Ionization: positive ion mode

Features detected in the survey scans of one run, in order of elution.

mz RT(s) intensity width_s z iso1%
359.244 1013 1.3e1 5 - -
326.890 1013 1.3e1 7 - -
215.128 1013 3.0e1 6 - -
545.483 1013 1.8e1 9 - -
186.151 1013 1.8e1 5 - -
590.565 1014 4.5e1 4 - -
647.640 1014 2.5e1 3 - -
661.660 1014 2.2e1 5 - -
589.542 1014 1.7e1 2 - -
365.898 1014 1.2e1 9 - -
149.938 1014 1.1e1 4 - -
664.677 1014 4.2e1 14 1 53
427.293 1014 3.9e1 13 1 36
158.969 1014 3.8e1 15 - -
644.611 1014 3.2e1 5 1 54
688.673 1014 2.8e1 17 - -
642.600 1014 2.2e1 11 - -
217.107 1014 2.0e1 10 - -
615.579 1014 1.7e1 4 - -
575.543 1014 1.5e1 4 - -
744.730 1014 1.4e1 3 - -
693.717 1014 1.2e1 5 - -
596.618 1015 4.9e1 5 - -
660.639 1015 3.6e1 4 1 50
658.638 1015 3.3e1 6 - -
583.609 1015 2.8e1 6 - -
649.655 1015 2.6e1 10 - -
610.626 1015 4.4e1 4 - -
574.532 1015 3.8e1 7 - -
565.549 1015 2.7e1 6 - -
551.528 1015 2.7e1 7 - -
617.573 1015 2.0e1 8 - -
673.633 1015 1.9e1 8 - -
601.560 1015 1.4e1 8 - -
668.602 1015 1.1e1 4 - -
695.729 1015 1.0e1 6 - -
561.516 1016 2.2e1 14 - -
631.621 1016 2.0e1 5 - -
399.314 1016 1.9e1 6 - -
687.658 1016 1.6e1 3 - -
1021.647 1016 9.1e0 3 - -
586.543 1016 2.5e1 6 - -
614.574 1016 2.2e1 6 - -
577.555 1016 2.2e1 4 - -
599.539 1016 1.7e1 7 - -
746.757 1016 1.1e1 6 - -
173.083 1016 9.7e0 5 - -
604.595 1017 4.2e1 5 - -
522.508 1017 3.1e1 5 - -
391.292 1017 3.0e1 11 - -
672.655 1017 2.9e1 11 - -
537.517 1017 2.6e1 4 - -
593.588 1017 2.4e1 4 - -
457.327 1017 1.3e1 6 - -
574.543 1017 3.2e1 3 - -
414.272 1017 2.7e1 8 - -
560.516 1017 2.6e1 7 - -
570.491 1017 1.6e1 4 - -
568.582 1018 4.7e1 7 - -
666.698 1018 2.4e1 4 - -
197.981 1018 1.7e1 4 - -
477.424 1018 1.1e1 3 - -
646.628 1018 4.1e1 5 - -
579.555 1018 3.1e1 5 - -
443.333 1018 2.5e1 4 - -
586.531 1018 2.1e1 7 - -
543.458 1018 1.4e1 4 - -
698.673 1019 2.3e1 6 - -
555.573 1019 1.7e1 7 - -
821.536 1019 1.6e1 6 - -
598.635 1019 1.5e1 4 - -
698.656 1019 3.0e1 4 - -
581.585 1019 2.8e1 6 - -
563.545 1019 1.9e1 4 - -
542.578 1019 1.7e1 4 - -
587.536 1019 1.6e1 6 - -
576.929 1019 9.1e0 4 - -
440.948 1019 9.1e0 3 - -
595.610 1020 3.8e1 5 - -
616.574 1020 3.1e1 4 - -
541.553 1020 1.8e1 5 - -
569.588 1020 1.9e1 4 - -
485.362 1021 1.4e1 7 - -
538.532 1021 4.4e1 6 - -
644.622 1021 3.8e1 14 - -
427.288 1021 3.2e1 4 - -
215.126 1021 3.0e1 9 - -
525.526 1021 2.1e1 6 - -
546.508 1021 2.1e1 5 - -
541.568 1021 1.8e1 5 - -
217.114 1021 1.6e1 4 - -
647.640 1022 2.1e1 6 - -
544.485 1022 2.1e1 13 - -
149.025 1022 1.5e1 5 - -
593.586 1022 3.4e1 3 - -
520.490 1022 2.9e1 5 - -
686.677 1022 2.4e1 4 - -
560.526 1022 2.2e1 6 - -
667.699 1022 1.9e1 3 - -
634.871 1022 1.4e1 6 - -
124.089 1022 1.3e1 5 - -
696.640 1022 1.1e1 5 - -
660.645 1023 4.7e1 16 - -
553.560 1023 4.1e1 5 - -
633.620 1023 3.0e1 7 - -
597.623 1023 2.7e1 11 - -
523.510 1023 2.6e1 5 - -
700.674 1023 2.4e1 4 - -
619.456 1023 2.2e1 5 - -
550.540 1023 4.8e1 4 - -
496.482 1023 2.9e1 8 - -
611.648 1023 2.4e1 5 - -
549.516 1023 2.4e1 8 - -
506.474 1023 2.1e1 7 - -
689.689 1023 2.0e1 5 - -
625.664 1023 2.0e1 4 - -
701.686 1023 1.6e1 4 - -
301.157 1023 1.4e1 7 - -
444.338 1023 1.1e1 6 - -
583.610 1024 2.5e1 8 - -
533.479 1024 1.8e1 8 - -
655.603 1024 1.6e1 9 - -
760.777 1024 1.6e1 5 - -
111.020 1024 1.1e1 4 - -
627.582 1024 1.0e1 6 - -
754.726 1024 9.9e0 4 - -
538.539 1024 4.8e1 6 - -
595.600 1024 4.5e1 5 - -
661.649 1024 3.2e1 6 - -
617.586 1024 3.1e1 13 - -
534.498 1024 3.1e1 9 - -
532.481 1024 2.9e1 7 - -
656.628 1024 2.7e1 3 - -
704.716 1024 2.7e1 5 - -
603.572 1024 2.6e1 6 - -
566.898 1024 2.4e1 3 - -
521.491 1024 2.3e1 6 - -
587.528 1024 2.1e1 4 - -
570.605 1024 2.1e1 6 1 59
102.091 1024 2.0e1 12 - -
720.735 1024 1.6e1 6 - -
476.425 1024 1.2e1 4 - -
540.548 1025 4.8e1 8 - -
637.651 1025 3.8e1 15 - -
522.502 1025 3.7e1 14 - -
670.631 1025 2.9e1 5 - -
617.596 1025 2.7e1 8 - -
668.626 1025 2.1e1 6 - -
492.462 1025 1.9e1 6 - -
692.706 1025 4.3e1 5 - -
859.621 1025 4.1e1 6 - -
526.523 1025 4.0e1 5 - -
579.562 1025 4.0e1 5 - -
661.668 1025 2.2e1 5 - -
368.395 1025 1.1e1 4 - -
709.516 1026 3.6e1 5 - -
524.515 1026 3.6e1 9 - -
642.599 1026 3.6e1 13 - -
702.699 1026 3.0e1 3 - -
526.538 1026 3.0e1 5 - -
645.609 1026 2.2e1 3 - -
634.882 1026 2.2e1 4 - -
484.487 1026 1.7e1 10 - -
680.479 1026 1.6e1 5 - -
623.636 1026 3.9e1 7 - -
614.563 1026 3.8e1 4 - -
694.511 1026 3.3e1 6 - -
673.900 1026 2.3e1 8 - -
718.712 1026 2.2e1 4 - -
471.330 1026 2.1e1 6 - -
535.506 1026 1.8e1 4 - -
673.646 1026 1.8e1 9 - -
542.574 1026 1.7e1 5 - -
748.539 1026 1.7e1 8 - -
275.165 1026 1.4e1 4 - -
112.089 1026 1.2e1 3 - -
565.555 1027 3.7e1 18 - -
666.686 1027 3.5e1 5 - -
510.502 1027 3.0e1 3 - -
732.741 1027 1.8e1 8 - -
730.736 1027 1.7e1 6 - -
573.511 1027 1.6e1 7 - -
742.500 1027 1.2e1 3 - -
959.594 1027 1.1e1 4 - -
362.927 1027 4.5e1 3 - -
430.923 1027 4.4e1 4 - -
630.587 1027 4.3e1 4 - -
664.479 1027 3.8e1 4 1 45
512.514 1027 3.0e1 8 - -
551.541 1027 2.7e1 4 - -
575.409 1027 2.5e1 6 - -
572.520 1027 2.3e1 5 - -
694.725 1027 2.2e1 6 - -
702.865 1027 2.2e1 4 - -
326.882 1027 2.0e1 16 - -
588.557 1028 4.7e1 8 - -
688.674 1028 3.9e1 12 - -
146.984 1028 3.6e1 17 - -
304.978 1028 3.0e1 5 - -
496.481 1028 2.7e1 4 - -
663.677 1028 2.7e1 3 - -
689.158 1028 2.5e1 5 - -
555.573 1028 2.3e1 4 - -
643.601 1028 1.9e1 6 - -
601.546 1028 1.6e1 6 - -
545.490 1028 1.6e1 4 - -
521.483 1028 1.5e1 4 - -
717.719 1028 1.2e1 3 - -
501.863 1028 1.1e1 5 - -
674.664 1028 4.6e1 20 - -
591.575 1028 3.2e1 11 - -
399.319 1028 3.0e1 2 - -
558.498 1028 2.5e1 7 - -
686.218 1028 2.4e1 5 - -
537.911 1028 2.4e1 5 - -
700.229 1028 1.6e1 4 - -
540.876 1028 1.1e1 5 - -
490.427 1028 1.0e1 5 - -
229.145 1029 3.1e1 5 - -
401.937 1029 3.1e1 9 - -
666.813 1029 1.8e1 5 - -
740.690 1029 1.2e1 5 - -
712.895 1029 1.0e1 4 - -
563.534 1029 3.4e1 15 - -
698.231 1029 2.7e1 6 - -
698.658 1029 2.3e1 7 - -
728.711 1029 2.2e1 5 - -
713.688 1029 1.6e1 4 - -
691.171 1029 1.2e1 7 - -
595.607 1030 4.5e1 9 - -
609.623 1030 4.0e1 21 - -
690.696 1030 3.4e1 12 - -
625.656 1030 2.6e1 4 - -
197.976 1030 2.2e1 5 - -
653.687 1030 1.7e1 3 - -
694.732 1030 1.4e1 3 - -
470.469 1030 1.3e1 6 - -
607.608 1030 4.5e1 6 - -
273.173 1030 4.4e1 8 - -
561.511 1030 2.6e1 5 - -
714.702 1030 2.5e1 9 - -
689.173 1030 2.1e1 5 - -
365.892 1030 1.5e1 9 - -
147.936 1030 1.2e1 4 - -
546.507 1031 3.3e1 7 - -
619.441 1031 2.2e1 4 - -
605.904 1031 2.2e1 6 - -
708.750 1031 1.8e1 5 - -
666.693 1031 3.5e1 8 - -
649.647 1031 3.5e1 11 - -
598.629 1031 3.4e1 10 - -
577.555 1031 3.1e1 6 - -
508.496 1031 3.1e1 5 - -
619.455 1031 2.8e1 4 - -
556.581 1031 2.7e1 5 - -
677.682 1031 2.5e1 4 - -
679.694 1031 2.5e1 3 - -
569.587 1031 2.3e1 5 - -
699.219 1031 2.0e1 4 - -
682.623 1031 1.9e1 5 - -
533.476 1031 1.8e1 3 - -
420.322 1032 4.8e1 5 - -
672.650 1032 4.1e1 13 1 58
469.929 1032 3.5e1 22 - -
182.191 1032 3.3e1 12 - -
401.948 1032 3.1e1 3 - -
547.503 1032 2.1e1 4 - -
620.446 1032 1.6e1 4 - -
111.022 1032 8.1e0 6 - -
304.979 1032 3.6e1 14 - -
515.372 1032 2.5e1 4 - -
600.562 1032 2.4e1 4 - -
716.711 1032 2.1e1 3 - -
561.537 1032 1.8e1 3 - -
236.985 1032 1.6e1 7 - -
838.836 1032 1.2e1 3 - -
644.614 1033 4.2e1 3 - -
574.535 1033 4.1e1 10 - -
551.544 1033 3.4e1 3 - -
487.367 1033 3.3e1 17 - -
656.620 1033 3.1e1 5 - -
422.347 1033 2.9e1 6 - -
498.505 1033 2.3e1 10 - -
668.639 1033 2.2e1 4 - -
706.737 1033 2.1e1 5 - -
518.464 1033 1.7e1 4 - -
703.718 1033 1.7e1 5 - -
586.530 1034 3.0e1 7 - -
572.521 1034 2.8e1 8 - -
583.606 1034 2.6e1 5 - -
712.675 1034 2.1e1 6 - -
702.859 1034 2.0e1 5 - -
343.987 1034 1.5e1 5 - -
136.026 1034 1.4e1 28 - -
170.099 1034 1.3e1 8 - -
731.738 1034 1.2e1 4 - -
611.637 1034 3.5e1 8 - -
612.552 1034 2.8e1 4 - -
639.669 1034 2.7e1 10 - -
670.637 1034 2.7e1 6 1 51
508.947 1034 1.5e1 5 - -
705.700 1034 1.1e1 5 - -
540.556 1035 4.7e1 11 - -
635.642 1035 3.9e1 5 - -
531.385 1035 3.1e1 7 - -
532.485 1035 2.9e1 7 - -
589.541 1035 2.3e1 4 - -
511.503 1035 1.5e1 5 - -
839.650 1035 1.5e1 6 - -
186.155 1035 1.3e1 4 - -
548.522 1035 4.8e1 23 - -
658.629 1035 4.6e1 8 - -
702.700 1035 3.8e1 12 - -
651.671 1035 3.4e1 8 - -
508.480 1035 3.0e1 5 - -
633.623 1035 2.9e1 5 - -
841.816 1035 1.7e1 5 - -
693.715 1035 1.7e1 4 - -
741.890 1035 1.3e1 4 - -
524.522 1036 4.3e1 10 - -
528.551 1036 2.5e1 4 - -
518.477 1036 1.5e1 3 - -
621.614 1036 4.0e1 4 - -
526.533 1036 3.8e1 4 - -
579.573 1036 3.4e1 8 - -
523.503 1036 2.3e1 20 - -
625.651 1037 3.2e1 3 - -
182.192 1037 3.1e1 18 - -
401.934 1037 2.9e1 5 - -
427.300 1037 2.3e1 5 - -
626.665 1037 2.0e1 5 - -
532.379 1037 1.5e1 3 - -
623.638 1037 4.6e1 11 - -
487.375 1037 3.2e1 5 - -
526.542 1037 3.2e1 4 - -
498.903 1037 3.1e1 7 - -
686.668 1037 3.0e1 7 - -
512.525 1037 2.8e1 6 - -
605.900 1037 2.7e1 10 - -
506.472 1037 2.1e1 8 - -
570.478 1037 2.0e1 9 - -
541.560 1037 1.9e1 4 - -
663.458 1037 1.6e1 5 - -
304.303 1037 1.4e1 9 - -
473.354 1037 1.1e1 4 - -
595.596 1038 3.8e1 4 - -
605.591 1038 3.7e1 9 - -
672.640 1038 3.6e1 5 - -
586.534 1038 3.1e1 2 - -
555.578 1038 2.6e1 7 - -
645.626 1038 2.3e1 10 - -
673.909 1038 2.2e1 7 - -
571.492 1038 2.1e1 4 - -
534.507 1038 3.9e1 27 - -
637.647 1038 3.6e1 12 - -
677.677 1038 3.3e1 6 - -
575.411 1038 2.6e1 6 - -
355.284 1038 2.4e1 5 - -
492.456 1038 2.0e1 5 - -
626.549 1038 1.8e1 4 - -
695.728 1038 1.6e1 10 - -
452.411 1038 1.3e1 4 - -
400.310 1038 1.1e1 4 - -
538.543 1039 4.6e1 4 - -
520.495 1039 2.8e1 5 - -
614.576 1039 2.8e1 4 - -
741.865 1039 2.2e1 6 - -
508.936 1039 2.0e1 4 - -
687.666 1039 1.7e1 5 - -
326.879 1039 1.6e1 4 - -
560.521 1039 3.8e1 19 - -
690.690 1039 3.5e1 4 - -
679.705 1039 2.3e1 5 - -
575.546 1039 2.2e1 7 - -
634.885 1039 2.0e1 3 - -
259.151 1039 1.9e1 6 - -
699.662 1039 1.9e1 4 - -
629.572 1039 1.8e1 4 - -
393.302 1039 1.0e1 3 - -
508.489 1040 3.2e1 8 - -
603.565 1040 2.7e1 9 - -
537.911 1040 2.3e1 3 - -
569.597 1040 2.2e1 2 - -
802.800 1040 1.9e1 9 - -
526.534 1040 4.8e1 4 - -
704.699 1040 2.9e1 11 - -
611.636 1040 2.9e1 8 - -
728.724 1040 2.1e1 5 - -
484.494 1040 1.5e1 3 - -
666.820 1040 1.4e1 5 - -
112.087 1040 9.1e0 6 - -
588.561 1041 4.0e1 4 - -
520.486 1041 3.4e1 11 - -
700.681 1041 3.1e1 11 - -
698.650 1041 2.5e1 6 - -
549.521 1041 2.5e1 13 - -
539.542 1041 2.4e1 7 - -
702.872 1041 2.3e1 12 - -
495.474 1041 1.4e1 6 - -
748.767 1041 1.3e1 7 - -
